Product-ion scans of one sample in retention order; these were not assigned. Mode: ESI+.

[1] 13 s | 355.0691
128.991 (11), 129.000 (10), 129.035 (11), 129.065 (11), 129.090 (8), 143.033 (11), 191.767 (11), 192.789 (9), 192.804 (11), 192.846 (12), 192.923 (10), 262.729 (13), 266.998 (37), 268.978 (12), 285.009 (100), 307.679 (9), 341.328 (40), 343.159 (10)

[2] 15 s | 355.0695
129.014 (16), 129.037 (12), 129.049 (11), 129.072 (11), 143.043 (15), 191.782 (15), 192.775 (13), 192.808 (10), 192.821 (12), 192.864 (14), 192.946 (11), 262.731 (12), 266.998 (39), 268.980 (12), 285.009 (100), 341.286 (15), 341.326 (41), 343.150 (10)

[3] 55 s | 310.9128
112.895 (6), 129.004 (7), 129.015 (6), 129.037 (6), 129.050 (7), 129.102 (6), 143.036 (11), 164.929 (7), 168.157 (6), 174.938 (6), 191.772 (9), 192.776 (8), 192.867 (7), 192.898 (7), 192.945 (6), 192.976 (7), 242.925 (100), 262.744 (10)

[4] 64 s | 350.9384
128.981 (5), 129.011 (4), 129.022 (6), 129.055 (6), 129.079 (4), 143.035 (7), 158.912 (52), 191.771 (5), 192.787 (8), 192.830 (5), 192.915 (5), 215.016 (7), 230.989 (29), 252.972 (100), 307.041 (12), 341.370 (19), 343.162 (6), 348.941 (4)

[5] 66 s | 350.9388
128.991 (11), 129.020 (10), 129.064 (9), 129.075 (11), 129.173 (10), 143.033 (13), 158.912 (80), 191.768 (11), 192.800 (14), 192.845 (11), 192.918 (14), 230.989 (27), 252.971 (100), 262.731 (13), 307.040 (12), 341.273 (10), 341.379 (45), 343.158 (12)

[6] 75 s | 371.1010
128.988 (11), 128.998 (8), 129.026 (8), 129.059 (7), 129.127 (8), 129.137 (6), 143.036 (8), 191.771 (8), 192.771 (6), 192.794 (7), 192.839 (10), 192.917 (9), 192.994 (7), 262.727 (7), 307.687 (7), 341.362 (26), 343.155 (9), 355.069 (100)

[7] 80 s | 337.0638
128.975 (6), 128.994 (12), 129.036 (8), 129.046 (9), 129.091 (8), 143.032 (8), 169.035 (100), 190.781 (6), 190.908 (9), 190.921 (9), 190.938 (8), 190.989 (50), 191.059 (10), 191.103 (6), 192.777 (7), 192.799 (8), 192.873 (7), 262.734 (9)

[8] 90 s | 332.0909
128.952 (5), 128.992 (9), 129.013 (6), 129.031 (6), 129.050 (5), 129.099 (5), 129.141 (5), 143.034 (11), 191.770 (11), 192.797 (6), 192.840 (9), 192.870 (6), 192.895 (4), 192.918 (5), 262.738 (7), 307.682 (7), 314.080 (100), 318.807 (5)

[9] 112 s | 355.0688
128.992 (9), 129.011 (9), 129.016 (7), 129.080 (9), 129.114 (8), 143.033 (13), 191.768 (11), 192.767 (9), 192.836 (8), 192.878 (10), 192.892 (10), 262.733 (10), 266.998 (44), 268.978 (9), 285.009 (100), 307.678 (9), 341.373 (37), 343.164 (10)

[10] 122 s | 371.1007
128.973 (8), 129.014 (8), 129.048 (10), 129.079 (6), 129.130 (5), 143.038 (10), 170.991 (6), 191.774 (11), 192.776 (10), 192.817 (8), 192.851 (8), 192.899 (6), 262.735 (12), 318.766 (5), 341.348 (29), 343.165 (10), 353.213 (7), 355.069 (100)

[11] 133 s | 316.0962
128.967 (13), 128.974 (8), 128.990 (9), 129.009 (10), 129.045 (11), 129.062 (12), 129.077 (12), 129.121 (12), 143.044 (17), 156.991 (8), 191.781 (18), 192.768 (11), 192.814 (13), 192.833 (8), 203.048 (100), 213.069 (16), 262.732 (12), 307.702 (8)

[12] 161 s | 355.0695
129.003 (11), 129.023 (13), 129.075 (8), 129.131 (8), 143.037 (13), 191.771 (13), 192.777 (10), 192.803 (10), 192.820 (8), 192.838 (15), 192.913 (13), 262.723 (9), 266.998 (42), 268.978 (14), 285.009 (100), 307.686 (12), 341.335 (42), 343.148 (11)

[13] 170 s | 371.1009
128.986 (7), 129.028 (10), 129.082 (7), 129.124 (5), 143.033 (9), 168.143 (5), 192.790 (8), 192.830 (8), 192.849 (9), 192.929 (7), 262.720 (6), 318.685 (7), 341.182 (6), 341.229 (7), 341.284 (26), 341.386 (7), 343.143 (9), 355.069 (100)

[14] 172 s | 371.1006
128.983 (5), 128.996 (6), 129.007 (5), 129.026 (8), 129.080 (8), 143.024 (9), 173.058 (9), 192.783 (10), 192.847 (7), 192.929 (6), 192.998 (5), 262.724 (6), 318.683 (7), 318.804 (5), 341.279 (25), 343.150 (6), 353.179 (15), 355.069 (100)

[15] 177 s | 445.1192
129.003 (11), 129.024 (9), 129.049 (7), 129.063 (9), 143.032 (10), 168.145 (7), 192.779 (11), 192.834 (10), 192.862 (11), 192.887 (8), 192.915 (10), 192.942 (8), 262.725 (12), 307.673 (10), 341.318 (42), 343.150 (9), 359.024 (8), 429.088 (100)

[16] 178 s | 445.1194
129.010 (9), 129.033 (10), 129.053 (11), 129.063 (8), 129.073 (8), 129.106 (9), 129.148 (10), 143.025 (12), 192.817 (8), 192.857 (10), 192.876 (10), 192.936 (10), 192.953 (8), 262.732 (11), 341.021 (9), 341.360 (40), 343.157 (13), 429.088 (100)

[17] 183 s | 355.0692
129.027 (16), 129.069 (12), 129.081 (10), 129.124 (9), 143.025 (17), 192.778 (11), 192.806 (10), 192.845 (10), 192.889 (9), 192.921 (9), 262.728 (11), 266.998 (36), 268.979 (12), 285.009 (100), 318.662 (9), 341.346 (37), 341.393 (12), 343.156 (12)

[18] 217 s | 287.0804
94.966 (4), 128.979 (4), 128.993 (8), 129.003 (4), 129.019 (6), 129.029 (5), 129.051 (4), 129.074 (7), 143.037 (8), 177.067 (100), 191.773 (10), 192.778 (7), 192.796 (6), 192.820 (6), 192.844 (7), 192.913 (6), 192.996 (5), 262.711 (6)

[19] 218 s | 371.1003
128.990 (9), 129.034 (7), 129.070 (6), 129.105 (9), 129.147 (8), 143.032 (13), 156.979 (7), 192.785 (8), 192.803 (8), 192.845 (8), 192.876 (10), 192.955 (12), 262.717 (8), 307.677 (8), 341.310 (32), 343.144 (13), 348.953 (6), 355.069 (100)

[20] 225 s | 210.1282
54.012 (6), 54.015 (10), 54.020 (6), 54.026 (16), 54.032 (9), 54.035 (8), 54.041 (7), 54.043 (6), 54.051 (8), 54.054 (7), 54.056 (8), 54.067 (7), 54.080 (5), 143.041 (5), 191.089 (23), 191.778 (5), 192.095 (100), 193.101 (46)

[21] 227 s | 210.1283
54.001 (16), 54.012 (36), 54.016 (17), 54.021 (16), 54.024 (39), 54.030 (34), 54.033 (34), 54.040 (21), 54.043 (21), 54.047 (18), 54.056 (35), 54.067 (26), 54.076 (18), 54.083 (17), 191.089 (26), 191.778 (17), 192.095 (100), 193.102 (58)

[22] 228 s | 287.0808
70.921 (5), 129.031 (5), 129.057 (3), 129.075 (4), 129.108 (3), 129.141 (8), 143.040 (8), 156.987 (4), 177.067 (100), 191.777 (7), 192.779 (6), 192.811 (7), 192.873 (6), 192.909 (7), 192.933 (4), 192.968 (3), 192.991 (4), 262.726 (4)

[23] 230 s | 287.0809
129.091 (7), 129.123 (4), 129.172 (5), 143.031 (5), 177.067 (100), 191.146 (2), 191.770 (4), 192.824 (9), 192.869 (4), 192.900 (5), 192.944 (3), 192.970 (5), 193.012 (3), 193.049 (5), 193.124 (3), 262.722 (3), 262.742 (4), 284.068 (3)

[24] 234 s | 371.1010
129.002 (7), 129.021 (9), 129.044 (7), 129.056 (10), 129.089 (8), 129.100 (10), 143.032 (12), 192.820 (7), 192.837 (11), 192.878 (10), 192.914 (7), 192.958 (10), 262.724 (12), 318.849 (8), 341.322 (37), 343.149 (12), 353.194 (8), 355.069 (100)

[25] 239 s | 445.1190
129.045 (8), 129.086 (13), 129.116 (9), 129.129 (7), 129.138 (10), 143.024 (12), 192.817 (11), 192.874 (11), 192.896 (8), 192.934 (11), 193.011 (10), 193.089 (7), 262.731 (12), 318.824 (8), 341.336 (35), 343.157 (10), 359.032 (6), 429.087 (100)

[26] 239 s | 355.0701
129.071 (13), 129.087 (9), 129.145 (9), 143.031 (16), 192.796 (15), 192.875 (11), 192.961 (14), 192.975 (13), 193.029 (8), 193.103 (9), 262.726 (11), 266.999 (36), 268.978 (12), 285.009 (100), 307.674 (8), 341.284 (39), 343.152 (12), 348.950 (9)

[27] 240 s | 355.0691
129.040 (12), 129.098 (13), 129.107 (12), 129.139 (10), 143.030 (14), 192.833 (13), 192.844 (12), 192.878 (10), 192.923 (13), 192.954 (13), 193.003 (11), 193.030 (11), 262.723 (15), 266.998 (40), 285.009 (100), 341.290 (48), 343.149 (14), 348.942 (10)

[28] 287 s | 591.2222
191.772 (6), 192.800 (4), 192.825 (5), 192.842 (4), 192.887 (4), 192.917 (4), 192.969 (4), 192.992 (3), 262.733 (5), 307.686 (4), 340.050 (9), 341.313 (16), 343.162 (5), 353.213 (3), 412.034 (100), 467.079 (10), 474.937 (5), 572.141 (10)

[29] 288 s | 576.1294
192.780 (8), 192.792 (5), 192.825 (8), 192.851 (6), 192.888 (10), 192.966 (7), 193.017 (6), 262.731 (6), 283.782 (5), 307.674 (6), 341.335 (28), 343.161 (10), 348.917 (5), 397.070 (100), 415.080 (6), 467.077 (16), 474.915 (7), 572.119 (18)

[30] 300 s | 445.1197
129.037 (12), 129.114 (16), 129.158 (9), 143.043 (21), 191.779 (15), 192.782 (11), 192.831 (19), 192.850 (9), 192.878 (10), 192.895 (15), 192.971 (12), 262.737 (11), 307.699 (11), 318.880 (10), 341.358 (45), 343.167 (17), 348.945 (9), 429.088 (100)

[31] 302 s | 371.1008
129.013 (9), 129.030 (10), 129.053 (15), 129.097 (13), 129.153 (11), 143.026 (15), 192.773 (16), 192.825 (11), 192.846 (11), 192.885 (13), 192.929 (9), 192.964 (10), 262.727 (13), 341.344 (42), 343.160 (16), 348.928 (9), 353.189 (11), 355.069 (100)

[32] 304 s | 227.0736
54.014 (10), 54.016 (14), 54.023 (14), 54.025 (10), 54.028 (18), 54.034 (20), 54.040 (13), 54.043 (14), 54.046 (10), 54.051 (10), 54.053 (7), 54.056 (9), 54.059 (12), 54.066 (8), 54.072 (10), 54.077 (7), 54.079 (10), 179.070 (100)

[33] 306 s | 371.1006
129.064 (12), 129.071 (13), 129.114 (13), 143.032 (20), 192.797 (14), 192.842 (16), 192.872 (15), 192.904 (12), 192.954 (14), 192.975 (10), 193.055 (12), 262.735 (13), 341.180 (13), 341.284 (26), 341.324 (34), 343.162 (13), 348.938 (12), 355.069 (100)

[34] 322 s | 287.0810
70.921 (4), 129.024 (4), 129.039 (4), 129.057 (4), 129.083 (4), 129.096 (5), 129.143 (5), 143.047 (5), 156.996 (4), 177.067 (100), 191.786 (6), 192.776 (6), 192.819 (6), 192.848 (4), 192.912 (4), 192.932 (4), 262.733 (4), 270.073 (4)

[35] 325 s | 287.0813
70.921 (5), 129.037 (4), 129.052 (5), 129.069 (4), 129.095 (4), 129.110 (6), 129.134 (4), 129.156 (4), 143.029 (5), 177.067 (100), 192.795 (5), 192.839 (6), 192.867 (4), 192.906 (5), 192.933 (4), 192.951 (5), 192.983 (4), 262.736 (5)

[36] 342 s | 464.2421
129.074 (17), 129.107 (13), 129.117 (18), 143.029 (12), 173.063 (17), 192.801 (14), 192.841 (13), 192.856 (14), 192.878 (15), 192.919 (18), 192.996 (16), 262.721 (15), 318.800 (11), 341.376 (53), 343.146 (13), 353.191 (26), 419.185 (13), 446.325 (100)

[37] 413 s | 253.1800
98.983 (5), 129.006 (3), 129.032 (5), 129.086 (4), 137.059 (21), 143.036 (5), 156.982 (3), 174.992 (4), 176.989 (6), 191.771 (5), 192.795 (4), 192.834 (4), 192.858 (5), 192.934 (4), 193.012 (3), 217.123 (4), 235.132 (100), 235.169 (17)

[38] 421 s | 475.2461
129.004 (5), 143.035 (6), 164.037 (8), 169.122 (6), 191.770 (5), 192.768 (7), 192.865 (6), 192.884 (4), 192.943 (4), 253.143 (100), 298.201 (36), 307.684 (4), 314.232 (10), 341.321 (5), 341.361 (12), 343.164 (4), 346.203 (7), 467.084 (7)

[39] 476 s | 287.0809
70.921 (6), 129.002 (6), 129.018 (5), 129.037 (4), 129.046 (4), 129.073 (6), 129.093 (5), 129.120 (5), 129.165 (4), 143.032 (7), 177.067 (100), 192.787 (8), 192.817 (6), 192.880 (4), 192.903 (5), 192.959 (4), 192.980 (4), 262.733 (6)

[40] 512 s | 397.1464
129.032 (7), 129.043 (8), 129.103 (8), 129.119 (7), 129.171 (6), 143.031 (12), 192.780 (6), 192.815 (6), 192.841 (7), 192.858 (9), 192.907 (9), 192.983 (7), 262.733 (10), 318.770 (7), 325.125 (100), 341.267 (6), 341.391 (22), 343.163 (11)

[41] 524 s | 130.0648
54.013 (19), 54.018 (16), 54.021 (30), 54.024 (49), 54.031 (19), 54.034 (30), 54.036 (61), 54.039 (23), 54.042 (39), 54.046 (43), 54.051 (21), 54.054 (33), 54.059 (38), 54.061 (30), 54.070 (20), 54.077 (29), 54.079 (17), 84.044 (100)

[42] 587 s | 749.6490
262.730 (4), 279.881 (3), 307.684 (3), 313.234 (2), 318.741 (3), 341.373 (4), 343.158 (5), 353.216 (3), 363.726 (2), 375.329 (100), 467.074 (10), 474.932 (4), 544.968 (2), 572.143 (12), 624.918 (3), 644.406 (2), 672.585 (11), 683.909 (3)

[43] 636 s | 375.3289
129.016 (10), 129.033 (10), 129.074 (10), 129.097 (6), 129.121 (6), 129.131 (7), 173.109 (6), 192.785 (13), 192.852 (10), 192.899 (7), 192.930 (7), 192.976 (6), 211.205 (24), 262.725 (11), 313.236 (100), 343.148 (8), 348.927 (9), 353.283 (6)

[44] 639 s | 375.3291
129.015 (8), 129.023 (10), 129.038 (7), 129.066 (8), 129.079 (7), 129.124 (7), 143.040 (13), 191.777 (11), 192.789 (9), 192.886 (9), 192.904 (8), 192.964 (8), 211.206 (24), 262.729 (9), 313.237 (100), 318.885 (7), 341.423 (32), 343.154 (10)

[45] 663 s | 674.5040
191.771 (9), 192.815 (12), 192.843 (5), 192.890 (7), 192.919 (7), 192.947 (9), 192.967 (7), 193.005 (8), 262.733 (10), 287.257 (7), 319.040 (6), 343.164 (9), 467.078 (19), 474.960 (9), 503.301 (11), 572.142 (19), 657.476 (100), 672.590 (19)

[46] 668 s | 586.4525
192.782 (11), 192.825 (8), 192.865 (15), 192.914 (7), 192.948 (6), 192.979 (10), 193.028 (8), 193.055 (8), 262.728 (10), 307.676 (7), 318.786 (6), 341.310 (7), 343.154 (11), 415.255 (11), 467.068 (23), 474.917 (12), 569.424 (100), 572.121 (25)

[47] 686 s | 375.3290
129.066 (11), 129.074 (13), 129.096 (14), 129.111 (9), 129.139 (10), 143.033 (19), 192.793 (14), 192.835 (15), 192.865 (10), 192.896 (11), 192.913 (13), 192.954 (15), 192.988 (9), 193.035 (12), 211.205 (31), 262.724 (12), 313.236 (100), 343.154 (14)

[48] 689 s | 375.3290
129.063 (12), 129.096 (10), 129.106 (13), 129.161 (10), 143.033 (10), 173.069 (15), 192.792 (11), 192.834 (10), 192.864 (16), 192.894 (10), 192.911 (9), 192.953 (13), 193.034 (11), 211.206 (23), 262.731 (13), 313.236 (100), 343.159 (14), 353.199 (20)

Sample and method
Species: Homo sapiens
Acquired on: LTQ Orbitrap
Method: positive ionization, DDA, LTQ Orbitrap
Treatment: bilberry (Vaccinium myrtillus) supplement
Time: 30 min
Material: urine
Dataset: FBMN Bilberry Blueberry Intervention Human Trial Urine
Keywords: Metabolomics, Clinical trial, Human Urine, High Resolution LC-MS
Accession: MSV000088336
